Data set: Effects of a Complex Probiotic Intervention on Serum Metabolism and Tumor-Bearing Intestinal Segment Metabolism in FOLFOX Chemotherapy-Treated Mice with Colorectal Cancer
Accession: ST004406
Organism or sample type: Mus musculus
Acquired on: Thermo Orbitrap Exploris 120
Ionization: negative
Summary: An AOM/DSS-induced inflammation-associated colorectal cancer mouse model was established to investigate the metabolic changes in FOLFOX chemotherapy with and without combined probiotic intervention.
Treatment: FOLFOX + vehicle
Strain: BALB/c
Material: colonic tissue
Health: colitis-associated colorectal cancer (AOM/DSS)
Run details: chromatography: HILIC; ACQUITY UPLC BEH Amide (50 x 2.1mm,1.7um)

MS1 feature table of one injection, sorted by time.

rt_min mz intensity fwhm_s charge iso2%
1.11 355.983 2.6e5 3 - -
1.11 783.002 2.6e5 5 - -
1.11 208.972 2.5e5 7 - -
1.11 1048.018 2.4e5 8 - -
1.11 875.336 2.3e5 7 - -
1.11 354.984 2.2e5 5 - -
1.11 329.481 2.1e5 15 - -
1.11 623.994 2.0e5 4 - -
1.11 926.341 2.0e5 5 - -
1.11 802.667 1.9e5 7 - -
1.11 356.981 1.9e5 5 - -
1.11 1054.680 1.8e5 3 3 -
1.11 945.343 1.8e5 9 - -
1.11 1056.009 1.7e5 5 - -
1.11 463.986 1.6e5 5 - -
1.11 596.494 1.6e5 4 - -
1.11 497.657 1.6e5 3 - -
1.11 281.002 1.5e5 3 - -
1.11 820.336 1.4e5 4 - -
1.11 125.946 1.4e5 5 - -
1.11 597.492 1.3e5 4 - -
1.11 942.679 1.3e5 5 - -
1.13 1052.012 7.5e5 8 1 60
1.13 142.972 7.3e5 16 - -
1.13 1050.014 6.7e5 7 1 -
1.13 694.664 5.4e5 5 - -
1.13 695.330 4.9e5 7 - -
1.13 785.001 4.9e5 5 1 34
1.13 838.669 4.8e5 7 3 -
1.13 836.672 4.8e5 9 3 -
1.13 946.006 4.7e5 6 2 -
1.13 693.333 4.0e5 6 - -
1.13 696.661 3.7e5 5 - -
1.13 942.012 3.4e5 4 - -
1.13 874.003 3.1e5 7 - -
1.13 89.969 2.9e5 7 - -
1.13 144.969 2.9e5 5 - -
1.13 1105.017 2.5e5 16 1 -
1.13 498.323 2.4e5 5 - -
1.13 943.346 2.3e5 5 - -
1.13 97.965 2.3e5 7 - -
1.13 841.996 2.1e5 5 - -
1.13 515.990 2.1e5 6 - -
1.13 328.482 2.0e5 5 - -
1.13 1051.516 1.9e5 4 - -
1.13 999.011 1.7e5 5 - -
1.13 499.654 1.7e5 4 - -
1.13 327.484 1.6e5 4 - -
1.13 800.671 1.6e5 5 - -
1.13 803.333 1.6e5 6 - -
1.13 301.981 1.6e5 5 - -
1.13 925.678 1.6e5 5 - -
1.13 1077.020 1.5e5 5 - -
1.13 517.988 1.5e5 4 - -
1.13 226.972 1.5e5 7 - -
1.13 460.990 1.4e5 4 - -
1.13 782.338 1.4e5 5 - -
1.13 640.996 1.4e5 7 - -
1.13 766.002 1.4e5 7 - -
1.13 322.061 1.3e5 5 - -
1.13 1062.027 1.3e5 4 - -
1.14 944.009 6.3e5 15 - -
1.14 1050.681 3.7e5 15 - -
1.14 981.342 3.4e5 14 - -
1.14 1016.012 3.2e5 15 1 77
1.14 873.340 2.9e5 5 - -
1.14 697.327 2.9e5 5 - -
1.14 872.672 2.7e5 13 - -
1.14 729.999 2.7e5 14 - -
1.14 874.671 2.3e5 5 - -
1.14 977.347 2.2e5 4 - -
1.14 1031.684 1.8e5 5 - -
1.14 929.005 1.7e5 3 - -
1.14 918.506 1.5e5 5 - -
1.14 766.666 1.5e5 5 - -
1.14 621.997 1.3e5 4 - -
1.14 676.997 1.3e5 4 - -
1.15 840.667 2.3e5 13 3 -
1.15 941.015 1.6e5 3 - -
1.15 783.669 1.6e5 15 3 -
1.15 730.667 1.4e5 3 - -
1.16 1048.685 3.4e5 9 - -
1.16 1034.345 3.0e5 13 - -
1.16 1049.351 2.9e5 14 - -
1.16 839.500 2.2e5 5 - -
1.16 1032.350 2.1e5 15 - -
1.16 802.003 1.8e5 15 - -
1.16 278.914 1.6e5 8 - -
1.17 1051.347 4.5e5 7 - -
1.17 980.012 3.5e5 15 - -
1.17 943.511 3.0e5 15 - -
1.17 1014.682 2.6e5 15 - -
1.17 1013.351 2.4e5 10 - -
1.17 692.668 2.3e5 14 - -
1.17 835.507 2.3e5 5 - -
1.17 927.008 2.1e5 9 - -
1.17 1035.011 2.1e5 6 - -
1.17 927.674 2.0e5 6 - -
1.17 155.865 1.8e5 27 - -
1.17 1035.683 1.6e5 5 - -
1.18 369.059 1.6e6 4 1 -
1.18 1016.677 3.2e5 7 - -
1.18 943.760 2.5e5 10 - -
1.18 1018.676 2.1e5 11 - -
1.18 340.079 2.1e5 9 - -
1.18 315.001 2.1e5 4 - -
1.18 1011.263 1.9e5 11 - -
1.18 1092.268 1.6e5 7 - -
1.18 979.015 1.6e5 7 - -
1.18 819.005 1.3e5 5 - -
1.19 978.680 3.7e5 14 - -
1.19 270.074 2.8e5 10 - -
1.19 304.895 2.7e5 8 - -
1.19 215.032 2.3e5 21 - -
1.19 317.224 1.9e5 20 - -
1.19 476.276 1.9e5 8 - -
1.19 697.993 1.9e5 15 - -
1.19 231.077 1.5e5 6 - -
1.20 240.019 1.1e6 8 - -
1.20 225.993 9.6e5 8 - -
1.20 208.001 7.1e5 7 - -
1.20 259.022 5.9e5 8 - -
1.20 228.977 4.9e5 8 - -
1.20 277.013 4.4e5 7 - -
1.20 100.012 4.3e5 9 - -
1.20 192.989 4.1e5 6 - -
1.20 172.024 3.9e5 7 - -
1.20 245.077 3.0e5 5 - -
1.20 302.898 2.9e5 7 - -
1.20 379.099 2.4e5 4 - -
1.20 658.664 2.3e5 10 - -
1.20 191.013 1.9e5 5 - -
1.20 224.999 1.9e5 6 - -
1.20 320.869 1.9e5 4 - -
1.20 210.969 1.8e5 6 - -
1.20 500.320 1.8e5 8 - -
1.20 365.208 1.7e5 12 - -
1.20 194.986 1.5e5 5 - -
1.21 172.004 9.0e5 7 - -
1.21 279.011 5.9e5 7 - -
1.21 174.001 4.5e5 6 - -
1.21 198.026 3.7e5 7 - -
1.21 148.028 2.8e5 5 - -
1.21 266.921 2.7e5 7 - -
1.21 268.918 2.3e5 5 - -
1.21 245.092 1.7e5 9 - -
1.21 230.013 1.6e5 6 - -
1.21 952.018 1.3e5 4 - -
1.22 514.282 1.3e6 7 - -
1.22 92.025 1.3e6 7 - -
1.22 227.007 1.3e6 10 - -
1.22 83.013 6.5e5 8 - -
1.22 199.001 4.0e5 13 - -
1.22 406.206 3.4e5 6 - -
1.22 284.053 2.7e5 6 - -
1.22 293.051 2.5e5 5 - -
1.22 243.027 2.5e5 9 - -
1.22 873.341 2.2e5 7 - -
1.22 351.216 2.0e5 7 - -
1.22 127.998 2.0e5 6 - -
1.22 1077.517 1.9e5 7 2 -
1.22 983.341 1.9e5 9 - -
1.22 944.677 1.9e5 15 - -
1.22 1017.774 1.9e5 6 2 -
1.22 1054.676 1.8e5 7 - -
1.22 785.667 1.7e5 15 - -
1.22 250.948 1.7e5 5 - -
1.22 169.016 1.6e5 9 - -
1.22 209.998 1.5e5 5 - -
1.22 876.004 1.4e5 9 - -
1.24 369.226 1.4e6 14 1 -
1.24 236.092 7.3e5 11 - -
1.24 243.008 7.0e5 15 - -
1.24 103.003 6.6e5 13 - -
1.24 944.508 4.6e5 8 - -
1.24 205.028 4.4e5 9 - -
1.24 226.976 4.0e5 14 - -
1.24 229.008 3.3e5 11 - -
1.24 196.001 3.2e5 8 - -
1.24 942.512 3.0e5 9 - -
1.24 387.193 2.8e5 9 - -
1.24 978.014 2.8e5 15 - -
1.24 261.018 2.8e5 7 - -
1.24 1033.682 2.7e5 12 - -
1.24 1079.016 2.3e5 7 - -
1.24 363.208 2.0e5 9 - -
1.24 329.084 1.8e5 5 - -
1.24 948.004 1.7e5 7 - -
1.24 297.073 1.7e5 5 - -
1.24 200.998 1.7e5 11 - -
1.24 132.867 1.6e5 17 - -
1.24 252.945 1.5e5 5 - -
1.24 365.245 1.5e5 9 - -
1.24 94.029 1.4e5 8 - -
1.25 267.072 8.6e5 6 - -
1.25 980.677 3.8e5 15 - -
1.25 211.108 3.6e5 15 - -
1.25 244.022 3.4e5 8 - -
1.25 329.151 3.0e5 8 - -
1.25 282.085 2.9e5 4 - -
1.25 1051.513 2.8e5 6 - -
1.25 211.000 2.7e5 17 - -
1.25 157.027 2.5e5 5 - -
1.25 257.077 2.0e5 12 - -
1.25 303.012 2.0e5 7 - -
1.25 834.676 1.6e5 14 3 -
1.25 197.021 1.6e5 18 - -
1.25 944.760 1.4e5 12 - -
1.26 837.337 5.0e5 7 - -
1.26 1053.344 3.6e5 12 - -
1.26 198.017 3.0e5 15 - -
1.26 874.671 2.6e5 6 - -
1.26 1033.018 2.4e5 14 - -
1.26 1106.514 2.1e5 3 2 -
1.26 835.508 2.0e5 5 - -
1.26 1011.762 1.6e5 13 - -
1.26 315.208 1.4e5 7 - -
1.27 836.006 6.0e5 7 - -
1.27 982.008 4.2e5 5 - -
1.27 943.013 3.4e5 6 - -
1.27 982.674 2.3e5 15 - -
1.27 981.011 1.6e5 14 - -
1.27 497.657 1.6e5 8 - -
1.27 163.024 1.6e5 31 - -
1.27 891.508 1.4e5 4 - -
1.27 143.005 1.3e5 5 - -
1.29 1052.678 3.5e5 7 - -
1.29 1015.347 2.6e5 15 - -
1.29 1105.518 2.2e5 11 2 -
1.29 946.257 1.8e5 5 - -
1.29 499.654 1.7e5 7 - -
1.29 1104.518 1.7e5 10 - -
1.30 837.504 3.1e5 7 - -
1.30 838.503 3.1e5 7 - -
1.30 836.506 2.6e5 12 - -
1.30 783.005 2.2e5 6 - -
1.30 1079.514 2.0e5 10 - -
1.30 1077.019 1.9e5 5 - -
1.30 1064.766 1.7e5 4 - -
1.30 1012.261 1.5e5 12 - -
1.30 1036.345 1.4e5 7 - -
1.31 223.976 5.6e5 5 - -
1.31 167.017 4.6e5 9 - -
1.31 945.008 4.3e5 7 2 -
1.31 947.005 2.9e5 5 - -
1.31 945.260 1.7e5 3 - -
1.31 106.980 1.5e5 9 - -
1.32 131.071 3.6e5 3 - -
1.32 153.997 3.1e5 3 - -
1.32 339.209 2.2e5 13 - -
1.32 358.044 2.0e5 5 - -
1.32 840.998 1.4e5 5 - -
1.34 129.996 1.2e6 3 - -
1.34 311.023 9.2e5 2 - -
1.34 311.222 6.9e5 3 - -
1.34 297.046 6.0e5 2 - -
1.34 321.093 4.9e5 2 - -
1.34 164.839 2.9e5 17 - -
1.34 361.200 2.5e5 2 - -
1.34 227.085 1.5e5 4 - -
1.35 208.028 1.5e6 13 - -
1.35 295.049 1.4e6 3 - -
1.35 794.544 1.3e6 5 1 37
1.35 792.529 1.3e6 5 1 -
1.35 844.559 1.1e6 6 1 43
1.35 816.529 1.1e6 6 1 -
1.35 221.029 7.4e5 15 - -
1.35 820.559 7.4e5 6 1 61
1.35 818.539 7.2e5 5 1 -
1.35 161.009 7.0e5 9 - -
1.35 163.840 6.6e5 8 - -
1.35 96.922 5.7e5 9 - -
1.35 552.271 4.8e5 5 - -
1.35 407.200 4.7e5 5 - -
1.35 112.895 4.2e5 7 - -
1.35 748.526 4.1e5 7 1 -
1.35 366.012 3.9e5 3 - -
1.35 518.279 3.7e5 6 - -
1.35 257.067 3.6e5 11 - -
1.35 295.111 3.1e5 2 - -
1.35 750.542 3.1e5 6 1 -
1.35 218.081 3.0e5 3 - -
1.35 258.991 2.9e5 3 - -
1.35 128.892 2.7e5 5 - -
1.35 130.889 2.6e5 4 - -
1.35 309.206 2.6e5 4 - -
1.35 250.948 2.5e5 7 - -
1.35 240.063 2.5e5 4 - -
1.35 162.842 2.4e5 19 - -
1.35 520.274 2.3e5 6 - -
1.35 182.003 2.2e5 9 - -
1.35 144.869 2.1e5 4 - -
1.35 767.544 2.0e5 3 - -
1.35 226.023 1.7e5 6 - -
1.35 770.527 1.7e5 5 - -
1.35 282.085 1.6e5 5 - -
1.35 166.835 1.5e5 7 - -
1.35 157.908 1.5e5 12 - -
1.35 248.092 1.4e5 19 - -
1.35 213.087 1.3e5 7 - -
1.36 306.057 1.6e6 6 1 -
1.36 147.029 1.2e6 35 - -
1.36 135.894 1.0e6 11 - -
1.36 528.271 8.5e5 5 1 -
1.36 288.921 8.2e5 4 - -
1.36 286.924 6.4e5 5 - -
1.36 300.073 6.3e5 14 - -
1.36 135.970 5.9e5 19 - -
1.36 722.511 5.4e5 9 1 -
1.36 416.227 5.3e5 3 - -
1.36 315.002 5.1e5 5 - -
1.36 140.986 5.1e5 12 - -
1.36 199.037 4.8e5 5 - -
1.36 418.225 4.7e5 4 - -
1.36 746.511 4.5e5 9 1 -
1.36 132.900 4.3e5 13 - -
1.36 226.983 4.3e5 4 - -
1.36 768.529 3.8e5 5 - -
1.36 75.008 3.8e5 42 - -
1.36 432.222 3.7e5 5 - -
1.36 183.015 3.4e5 19 - -
1.36 182.929 3.4e5 6 - -
1.36 137.891 3.3e5 12 - -
1.36 498.311 3.3e5 5 - -
1.36 276.028 3.1e5 17 - -
1.36 840.531 2.7e5 5 1 -
1.36 248.034 2.7e5 3 - -
1.36 762.505 2.6e5 11 - -
1.36 225.996 2.5e5 6 - -
1.36 772.526 2.3e5 6 - -
1.36 167.834 2.0e5 21 - -
1.36 500.308 1.8e5 7 - -
1.36 201.034 1.8e5 5 - -
1.36 114.934 1.8e5 17 - -
1.36 208.972 1.7e5 4 - -
1.36 764.520 1.6e5 11 - -
1.36 155.910 1.6e5 15 - -
1.36 356.074 1.6e5 5 - -
1.36 184.927 1.5e5 12 - -
1.36 774.541 1.4e5 5 - -
1.36 482.302 1.3e5 7 - -
1.37 137.986 1.0e6 17 - -
1.37 572.241 1.0e6 3 1 41
1.37 79.957 1.0e6 36 - -
1.37 588.215 7.7e5 3 1 41
1.37 154.036 5.0e5 30 - -
1.37 137.024 4.7e5 4 - -
1.37 413.056 3.4e5 5 - -
1.37 615.234 3.1e5 3 - -
1.37 193.071 2.8e5 5 - -
1.37 234.956 2.0e5 4 - -
1.37 166.860 1.8e5 9 - -
1.37 329.917 1.5e5 5 - -
1.37 105.019 1.4e5 28 - -
1.37 130.957 1.3e5 9 - -
1.38 288.618 9.7e5 4 2 -
1.38 206.081 7.5e5 4 - -
1.38 209.948 7.3e5 6 - -
1.38 324.038 5.6e5 5 - -
1.38 156.004 3.8e5 35 - -
1.38 137.917 3.1e5 17 - -
1.38 599.260 3.1e5 3 - -
1.38 766.541 3.0e5 7 - -
1.38 578.244 2.8e5 3 - -
1.38 292.012 2.4e5 5 - -
1.38 208.963 1.9e5 8 - -
1.38 132.946 1.9e5 23 - -
1.38 195.032 1.7e5 11 - -
1.38 525.330 1.5e5 9 - -
1.39 287.054 8.1e5 5 - -
1.39 328.096 7.3e5 4 - -
1.39 121.944 6.0e5 19 - -
1.39 116.972 5.3e5 25 - -
1.39 843.548 3.7e5 7 - -
1.39 871.579 2.7e5 6 - -
1.39 189.112 2.5e5 4 - -
1.39 289.051 2.4e5 5 - -
1.39 96.969 2.4e5 23 - -
1.39 295.608 2.0e5 3 - -
1.39 498.290 1.6e5 11 - -
1.39 381.029 1.6e5 9 - -
1.39 194.986 1.4e5 9 - -
1.40 471.240 3.3e5 7 1 -
1.40 192.989 3.2e5 13 - -
1.40 496.295 2.1e5 5 - -
1.40 118.969 2.0e5 21 - -
1.40 177.905 1.5e5 10 - -
1.40 545.297 1.5e5 10 - -
1.40 160.043 1.4e5 3 - -
1.41 94.980 5.7e5 32 - -
1.41 215.072 3.8e5 3 - -
1.41 294.082 2.1e5 5 - -
1.41 290.944 1.7e5 16 - -
1.41 239.077 1.4e5 23 - -
1.42 135.920 8.3e5 15 - -
1.42 295.068 3.4e5 6 - -
1.42 185.042 1.6e5 5 - -
1.42 112.014 1.4e5 17 - -
1.44 164.021 1.2e6 4 - -
1.44 259.042 6.3e5 3 - -
